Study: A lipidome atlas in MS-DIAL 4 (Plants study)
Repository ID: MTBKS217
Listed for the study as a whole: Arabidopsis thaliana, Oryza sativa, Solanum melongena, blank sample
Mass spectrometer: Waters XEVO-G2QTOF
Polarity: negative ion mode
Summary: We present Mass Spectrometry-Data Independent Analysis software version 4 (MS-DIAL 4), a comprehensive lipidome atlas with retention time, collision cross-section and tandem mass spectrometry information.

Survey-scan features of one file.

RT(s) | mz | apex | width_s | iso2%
90 | 136.051 | 2.6e2 | 4 | -
90 | 137.011 | 2.5e2 | 3 | -
91 | 549.289 | 7.1e2 | 3 | -
91 | 561.317 | 2.6e2 | 3 | -
91 | 576.309 | 5.7e2 | 2 | -
91 | 261.898 | 4.2e2 | 3 | -
91 | 144.880 | 3.1e2 | 2 | -
92 | 200.863 | 4.6e2 | 2 | -
92 | 145.927 | 2.6e2 | 6 | -
92 | 160.840 | 2.7e2 | 1 | -
92 | 256.951 | 2.8e2 | 2 | -
92 | 322.714 | 4.9e2 | 4 | -
92 | 723.382 | 4.3e2 | 2 | -
92 | 210.952 | 3.4e2 | 5 | -
92 | 134.895 | 2.7e2 | 2 | -
93 | 116.931 | 2.9e2 | 3 | -
93 | 199.805 | 2.5e2 | 5 | -
93 | 199.849 | 2.8e2 | 2 | -
93 | 564.331 | 5.5e2 | 4 | -
93 | 303.935 | 4.4e2 | 2 | -
94 | 144.882 | 3.1e2 | 5 | -
94 | 125.874 | 2.5e2 | 9 | -
94 | 261.894 | 4.7e2 | 1 | -
94 | 263.893 | 3.9e2 | 2 | -
94 | 134.890 | 2.9e2 | 1 | -
94 | 317.830 | 2.7e2 | 5 | -
94 | 182.841 | 2.5e2 | 2 | -
95 | 205.839 | 3.0e2 | 3 | -
95 | 190.933 | 2.5e2 | 2 | -
95 | 255.821 | 7.1e2 | 2 | -
95 | 673.293 | 3.2e2 | 5 | -
95 | 551.287 | 3.0e2 | 3 | -
95 | 695.473 | 3.2e2 | 1 | -
95 | 116.928 | 3.1e2 | 4 | -
96 | 476.290 | 3.6e2 | 2 | -
96 | 134.036 | 3.1e2 | 2 | -
96 | 305.937 | 2.8e2 | 4 | -
96 | 561.321 | 2.8e2 | 3 | -
96 | 258.901 | 4.7e2 | 2 | -
96 | 162.839 | 3.4e2 | 6 | -
96 | 223.840 | 2.7e2 | 4 | -
96 | 160.841 | 2.5e2 | 6 | -
96 | 145.921 | 2.4e2 | 2 | -
96 | 144.878 | 4.5e2 | 3 | -
96 | 146.939 | 3.4e2 | 5 | -
96 | 123.056 | 2.8e2 | 5 | -
96 | 178.977 | 2.4e2 | 4 | -
97 | 303.940 | 4.0e2 | 3 | -
97 | 206.972 | 3.4e2 | 1 | -
97 | 476.282 | 6.8e2 | 3 | -
97 | 101.934 | 4.6e2 | 14 | -
97 | 513.305 | 3.5e2 | 1 | -
97 | 124.053 | 3.4e2 | 4 | -
97 | 174.954 | 3.0e2 | 2 | -
97 | 549.281 | 6.8e2 | 4 | -
97 | 261.890 | 5.0e2 | 2 | -
97 | 159.975 | 4.0e2 | 2 | -
98 | 320.711 | 3.7e2 | 1 | -
98 | 210.952 | 2.9e2 | 2 | -
99 | 146.966 | 3.2e2 | 4 | -
99 | 564.328 | 4.1e2 | 3 | -
99 | 200.861 | 2.8e2 | 6 | -
99 | 263.890 | 3.6e2 | 3 | -
99 | 199.850 | 2.5e2 | 4 | -
100 | 142.882 | 3.5e2 | 3 | -
100 | 187.940 | 2.5e2 | 2 | -
100 | 297.871 | 3.7e2 | 2 | -
100 | 259.818 | 3.4e2 | 4 | -
101 | 221.844 | 6.6e2 | 4 | -
101 | 210.948 | 4.2e2 | 2 | -
101 | 341.050 | 2.8e2 | 4 | -
101 | 205.840 | 3.3e2 | 1 | -
101 | 160.844 | 3.2e2 | 2 | -
101 | 263.890 | 3.8e2 | 2 | -
101 | 322.716 | 3.7e2 | 5 | -
101 | 123.057 | 3.1e2 | 4 | -
101 | 136.052 | 2.5e2 | 5 | -
102 | 303.939 | 3.6e2 | 3 | -
102 | 116.930 | 3.4e2 | 5 | -
102 | 159.979 | 3.4e2 | 4 | -
102 | 115.922 | 3.1e2 | 3 | -
102 | 129.938 | 3.1e2 | 3 | -
102 | 106.040 | 3.3e2 | 6 | -
102 | 399.926 | 3.2e2 | 6 | -
102 | 229.873 | 3.2e2 | 2 | -
103 | 261.896 | 4.5e2 | 1 | -
103 | 299.867 | 4.9e2 | 7 | -
103 | 182.835 | 2.5e2 | 3 | -
104 | 195.811 | 5.8e2 | 3 | -
104 | 197.807 | 4.7e2 | 3 | -
104 | 199.805 | 2.9e2 | 3 | -
104 | 401.919 | 3.0e2 | 3 | -
105 | 146.937 | 2.8e2 | 6 | -
105 | 215.869 | 2.8e2 | 3 | -
105 | 144.879 | 4.2e2 | 2 | -
105 | 695.472 | 2.8e2 | 4 | -
106 | 320.716 | 3.5e2 | 4 | -
106 | 773.424 | 5.1e2 | 2 | -
106 | 774.409 | 3.7e2 | 2 | -
106 | 134.894 | 2.9e2 | 2 | -
107 | 261.892 | 3.9e2 | 5 | -
107 | 671.467 | 3.5e2 | 2 | -
107 | 773.414 | 6.3e2 | 2 | -
107 | 124.051 | 5.5e2 | 2 | -
107 | 116.925 | 3.7e2 | 3 | -
107 | 875.479 | 3.4e2 | 3 | -
107 | 106.041 | 3.0e2 | 4 | -
107 | 322.717 | 2.8e2 | 1 | -
107 | 259.819 | 2.4e2 | 3 | -
107 | 123.055 | 3.6e2 | 4 | -
107 | 145.927 | 2.7e2 | 2 | -
108 | 134.036 | 2.8e2 | 1 | -
108 | 99.926 | 3.2e2 | 4 | -
108 | 215.873 | 3.1e2 | 1 | -
108 | 561.329 | 2.9e2 | 2 | -
108 | 210.951 | 3.3e2 | 3 | -
108 | 136.053 | 2.7e2 | 3 | -
108 | 102.934 | 2.4e2 | 6 | -
109 | 119.907 | 2.9e2 | 4 | -
110 | 231.935 | 2.9e2 | 3 | -
110 | 256.955 | 3.1e2 | 2 | -
110 | 148.053 | 2.6e2 | 2 | -
110 | 129.936 | 2.5e2 | 4 | -
111 | 144.877 | 5.4e2 | 2 | -
111 | 695.463 | 3.5e2 | 2 | -
111 | 101.934 | 5.1e2 | 7 | -
111 | 124.051 | 3.0e2 | 2 | -
111 | 259.817 | 2.9e2 | 6 | -
111 | 297.870 | 3.8e2 | 3 | -
112 | 159.977 | 3.7e2 | 7 | -
112 | 322.718 | 3.3e2 | 6 | -
112 | 134.034 | 3.2e2 | 4 | -
112 | 177.901 | 2.6e2 | 2 | -
113 | 200.857 | 4.2e2 | 4 | -
113 | 299.863 | 3.4e2 | 2 | -
113 | 142.883 | 3.2e2 | 5 | -
113 | 110.038 | 3.0e2 | 2 | -
113 | 116.928 | 3.1e2 | 14 | -
113 | 313.970 | 2.7e2 | 2 | -
113 | 869.473 | 3.2e2 | 5 | -
113 | 215.873 | 3.2e2 | 3 | -
113 | 124.055 | 3.2e2 | 3 | -
114 | 145.927 | 4.8e2 | 2 | -
114 | 199.806 | 3.1e2 | 2 | -
114 | 883.512 | 2.8e2 | 2 | -
114 | 261.896 | 4.0e2 | 3 | -
114 | 263.888 | 3.3e2 | 1 | -
114 | 315.834 | 2.5e2 | 8 | -
114 | 194.907 | 2.5e2 | 2 | -
115 | 102.932 | 2.9e2 | 1 | -
115 | 297.870 | 6.8e2 | 3 | -
115 | 159.976 | 4.8e2 | 4 | -
115 | 249.980 | 3.3e2 | 1 | -
115 | 999.553 | 2.6e2 | 3 | -
115 | 199.800 | 3.9e2 | 2 | -
115 | 146.966 | 3.6e2 | 2 | -
115 | 322.714 | 3.3e2 | 3 | -
115 | 142.881 | 2.6e2 | 1 | -
115 | 453.286 | 3.7e2 | 2 | -
115 | 106.039 | 2.7e2 | 1 | -
116 | 319.765 | 3.2e2 | 2 | -
116 | 221.845 | 6.5e2 | 1 | -
116 | 397.259 | 6.6e2 | 3 | -
116 | 387.231 | 3.9e2 | 2 | -
116 | 160.840 | 3.2e2 | 2 | -
116 | 258.905 | 2.5e2 | 4 | -
116 | 197.808 | 4.0e2 | 6 | -
117 | 144.882 | 3.2e2 | 6 | -
118 | 671.463 | 4.0e2 | 2 | -
118 | 259.816 | 3.8e2 | 2 | -
118 | 110.035 | 2.6e2 | 2 | -
118 | 401.922 | 2.6e2 | 3 | -
118 | 200.858 | 4.1e2 | 5 | -
118 | 261.892 | 4.0e2 | 1 | -
118 | 299.869 | 3.3e2 | 5 | -
119 | 476.127 | 5.2e2 | 2 | -
119 | 195.809 | 4.4e2 | 5 | -
119 | 320.712 | 3.4e2 | 1 | -
119 | 116.925 | 2.6e2 | 2 | -
119 | 102.933 | 2.5e2 | 2 | -
119 | 397.259 | 3.7e2 | 2 | -
119 | 478.121 | 3.5e2 | 2 | -
119 | 512.092 | 2.9e2 | 2 | -
120 | 514.095 | 3.2e2 | 1 | -
120 | 189.859 | 3.4e2 | 1 | -
121 | 297.866 | 4.1e2 | 4 | -
121 | 865.493 | 4.0e2 | 3 | -
121 | 159.978 | 3.7e2 | 2 | -
121 | 199.855 | 3.0e2 | 3 | -
121 | 255.824 | 6.8e2 | 2 | -
121 | 713.415 | 3.6e2 | 3 | -
121 | 187.945 | 2.8e2 | 2 | -
122 | 985.507 | 4.2e2 | 3 | -
122 | 910.488 | 3.3e2 | 2 | -
122 | 973.440 | 3.0e2 | 3 | -
122 | 127.052 | 3.0e2 | 2 | -
122 | 320.718 | 2.6e2 | 3 | -
122 | 159.981 | 3.6e2 | 4 | -
122 | 989.448 | 3.0e2 | 2 | -
123 | 872.517 | 3.2e2 | 3 | -
123 | 872.495 | 4.4e2 | 3 | -
123 | 971.445 | 4.0e2 | 3 | -
123 | 144.878 | 3.2e2 | 3 | -
123 | 935.503 | 6.9e2 | 4 | -
124 | 695.454 | 2.8e2 | 3 | -
124 | 920.518 | 2.7e2 | 5 | -
124 | 122.034 | 2.6e2 | 3 | -
124 | 136.053 | 3.0e2 | 4 | -
125 | 159.976 | 4.9e2 | 3 | -
125 | 915.500 | 2.6e2 | 3 | -
126 | 197.811 | 4.1e2 | 5 | -
126 | 118.924 | 2.6e2 | 5 | -
126 | 199.804 | 2.6e2 | 3 | -
126 | 195.811 | 7.2e2 | 1 | -
126 | 322.715 | 3.3e2 | 6 | -
126 | 537.334 | 2.8e2 | 1 | -
126 | 144.883 | 3.5e2 | 1 | -
126 | 259.815 | 3.3e2 | 3 | -
127 | 261.892 | 3.5e2 | 5 | -
127 | 124.052 | 3.2e2 | 3 | -
127 | 197.808 | 5.6e2 | 6 | -
127 | 129.937 | 3.9e2 | 9 | -
127 | 110.039 | 3.9e2 | 2 | -
127 | 657.225 | 3.7e2 | 4 | -
127 | 249.982 | 3.5e2 | 3 | -
127 | 130.037 | 3.2e2 | 4 | -
128 | 837.501 | 5.2e2 | 4 | -
128 | 662.338 | 6.8e2 | 5 | -
128 | 627.369 | 5.4e2 | 5 | -
128 | 628.363 | 3.2e2 | 4 | -
128 | 123.056 | 3.1e2 | 3 | -
128 | 602.343 | 3.1e2 | 5 | -
128 | 107.023 | 2.8e2 | 7 | -
128 | 867.530 | 2.8e2 | 5 | -
128 | 648.398 | 2.6e2 | 3 | -
129 | 494.304 | 4.3e2 | 4 | -
129 | 678.362 | 5.5e2 | 4 | -
129 | 724.346 | 4.6e2 | 5 | -
130 | 756.309 | 2.9e2 | 5 | -
131 | 757.291 | 2.9e2 | 4 | -
131 | 200.854 | 2.5e2 | 2 | -
131 | 261.898 | 3.1e2 | 4 | -
131 | 677.403 | 2.7e2 | 3 | -
131 | 146.937 | 2.5e2 | 6 | -
132 | 297.871 | 5.5e2 | 3 | -
132 | 612.387 | 4.2e2 | 1 | -
132 | 869.483 | 4.1e2 | 3 | -
132 | 399.929 | 2.5e2 | 5 | -
132 | 195.811 | 6.8e2 | 6 | -
132 | 678.402 | 3.7e2 | 3 | -
132 | 695.470 | 3.6e2 | 2 | -
132 | 669.452 | 3.2e2 | 3 | -
132 | 243.902 | 3.2e2 | 2 | -
132 | 159.979 | 3.2e2 | 3 | -
132 | 883.515 | 2.7e2 | 7 | -
132 | 324.712 | 2.7e2 | 3 | -
132 | 751.436 | 5.4e2 | 3 | -
133 | 116.928 | 4.2e2 | 2 | -
133 | 867.521 | 4.0e2 | 2 | -
133 | 102.934 | 2.5e2 | 2 | -
133 | 320.717 | 3.3e2 | 3 | -
133 | 134.035 | 3.2e2 | 2 | -
133 | 723.438 | 4.6e2 | 2 | -
133 | 159.975 | 3.9e2 | 3 | -
133 | 199.807 | 3.6e2 | 2 | -
133 | 127.051 | 3.1e2 | 2 | -
133 | 884.512 | 2.5e2 | 2 | -
134 | 261.892 | 5.5e2 | 2 | -
134 | 134.038 | 3.0e2 | 2 | -
134 | 142.882 | 3.7e2 | 3 | -
134 | 322.717 | 3.6e2 | 5 | -
134 | 671.462 | 3.5e2 | 5 | -
134 | 391.246 | 2.7e2 | 2 | -
134 | 299.868 | 4.5e2 | 2 | -
134 | 116.930 | 3.1e2 | 2 | -
134 | 258.900 | 2.8e2 | 1 | -
135 | 359.873 | 2.9e2 | 3 | -
135 | 514.118 | 2.6e2 | 5 | -
135 | 200.859 | 5.0e2 | 4 | -
135 | 317.831 | 3.5e2 | 3 | -
135 | 221.842 | 7.2e2 | 8 | -
135 | 693.442 | 6.1e2 | 1 | -
136 | 723.441 | 3.1e2 | 2 | -
136 | 861.504 | 2.7e2 | 3 | -
136 | 162.843 | 3.8e2 | 2 | -
136 | 199.805 | 3.0e2 | 4 | -
136 | 115.919 | 2.6e2 | 4 | -
136 | 160.840 | 4.0e2 | 2 | -
136 | 261.897 | 3.2e2 | 3 | -
136 | 174.957 | 3.1e2 | 1 | -
137 | 110.034 | 2.9e2 | 1 | -
137 | 145.924 | 2.6e2 | 2 | -
137 | 829.394 | 3.7e2 | 4 | -
137 | 136.051 | 3.5e2 | 3 | -
137 | 480.133 | 3.8e2 | 2 | -
137 | 516.115 | 3.0e2 | 3 | -
137 | 249.978 | 2.7e2 | 3 | -
138 | 919.522 | 3.7e2 | 2 | -
138 | 808.386 | 5.8e2 | 4 | -
138 | 872.311 | 5.6e2 | 3 | -
138 | 867.514 | 3.4e2 | 3 | -
138 | 857.385 | 3.0e2 | 5 | -
139 | 793.491 | 5.9e2 | 4 | -
139 | 774.469 | 5.8e2 | 3 | -
139 | 769.471 | 5.1e2 | 5 | -
139 | 799.359 | 2.6e2 | 4 | -
139 | 809.378 | 4.3e2 | 3 | -
139 | 106.041 | 4.0e2 | 12 | -
139 | 799.472 | 3.5e2 | 4 | -
139 | 798.339 | 3.2e2 | 4 | -
139 | 785.464 | 2.7e2 | 3 | -
139 | 796.478 | 2.6e2 | 2 | -
140 | 794.483 | 6.6e2 | 3 | -
140 | 809.389 | 5.2e2 | 4 | -
140 | 808.369 | 4.6e2 | 4 | -
140 | 770.486 | 3.7e2 | 4 | -
140 | 870.284 | 2.6e2 | 5 | -
140 | 401.928 | 2.9e2 | 3 | -
142 | 753.450 | 4.3e2 | 3 | -
142 | 144.881 | 3.9e2 | 9 | -
142 | 837.501 | 3.1e2 | 2 | -
142 | 299.872 | 3.0e2 | 5 | -
142 | 669.451 | 3.6e2 | 8 | -
142 | 123.053 | 2.6e2 | 5 | -
142 | 243.899 | 3.1e2 | 2 | -
142 | 317.827 | 2.8e2 | 3 | -
143 | 1029.574 | 3.6e2 | 4 | -
143 | 438.066 | 7.2e2 | 3 | -
143 | 197.809 | 6.8e2 | 3 | -
143 | 145.931 | 4.7e2 | 3 | -
144 | 498.072 | 6.3e2 | 4 | -
144 | 160.975 | 5.4e2 | 3 | -
144 | 440.055 | 4.2e2 | 3 | -
144 | 398.114 | 3.6e2 | 3 | -
144 | 124.052 | 2.8e2 | 6 | -
144 | 765.444 | 6.8e2 | 3 | -
144 | 850.513 | 2.8e2 | 2 | -
144 | 422.136 | 2.7e2 | 4 | -
145 | 1030.552 | 3.6e2 | 3 | -
145 | 116.929 | 2.5e2 | 2 | -
145 | 148.052 | 3.3e2 | 3 | -
145 | 425.145 | 2.5e2 | 3 | -
145 | 662.400 | 4.6e2 | 2 | -
145 | 199.807 | 4.2e2 | 5 | -
145 | 782.438 | 3.1e2 | 4 | -
146 | 200.858 | 6.3e2 | 5 | -
146 | 854.479 | 4.2e2 | 2 | -
146 | 297.870 | 3.7e2 | 2 | -
146 | 636.389 | 3.6e2 | 3 | -
146 | 637.393 | 4.8e2 | 3 | -
146 | 760.393 | 4.2e2 | 1 | -
146 | 258.901 | 2.6e2 | 1 | -
146 | 129.938 | 2.5e2 | 2 | -
146 | 102.937 | 2.7e2 | 2 | -
147 | 259.815 | 4.1e2 | 10 | -
147 | 779.456 | 3.3e2 | 3 | -
147 | 759.399 | 3.9e2 | 5 | -
147 | 357.878 | 3.0e2 | 3 | -
147 | 693.449 | 2.8e2 | 3 | -
147 | 317.830 | 2.5e2 | 2 | -
147 | 636.400 | 5.4e2 | 3 | -
147 | 865.510 | 2.6e2 | 2 | -
147 | 299.863 | 3.4e2 | 3 | -
148 | 116.925 | 6.5e2 | 2 | -
148 | 871.495 | 3.9e2 | 3 | -
148 | 760.412 | 2.6e2 | 2 | -
148 | 137.008 | 4.2e2 | 2 | -
148 | 315.840 | 3.4e2 | 1 | -
148 | 693.460 | 2.8e2 | 2 | -
149 | 261.897 | 3.5e2 | 4 | -
149 | 136.051 | 4.3e2 | 2 | -
149 | 841.485 | 2.9e2 | 2 | -
149 | 110.034 | 2.8e2 | 2 | -
149 | 142.883 | 2.8e2 | 4 | -
149 | 320.718 | 2.8e2 | 4 | -
149 | 134.035 | 3.2e2 | 3 | -
149 | 199.808 | 2.9e2 | 2 | -
149 | 146.965 | 2.8e2 | 3 | -
149 | 124.047 | 2.5e2 | 2 | -
150 | 695.463 | 3.0e2 | 4 | -
150 | 123.055 | 2.8e2 | 5 | -
150 | 101.937 | 5.7e2 | 2 | -
150 | 885.502 | 4.2e2 | 1 | -
150 | 200.858 | 3.6e2 | 3 | -
150 | 127.052 | 2.7e2 | 6 | -
150 | 693.453 | 3.5e2 | 1 | -
151 | 746.471 | 3.4e2 | 1 | -
151 | 863.494 | 3.1e2 | 3 | -
151 | 855.468 | 2.6e2 | 3 | -
151 | 116.929 | 2.6e2 | 5 | -
151 | 124.051 | 4.0e2 | 5 | -
151 | 322.716 | 3.6e2 | 2 | -
151 | 150.067 | 2.5e2 | 4 | -
152 | 159.978 | 5.2e2 | 4 | -
152 | 297.873 | 3.5e2 | 2 | -
152 | 357.878 | 3.0e2 | 3 | -
152 | 821.508 | 2.5e2 | 2 | -
152 | 636.391 | 4.7e2 | 2 | -
152 | 142.880 | 3.6e2 | 1 | -
152 | 847.486 | 3.4e2 | 3 | -
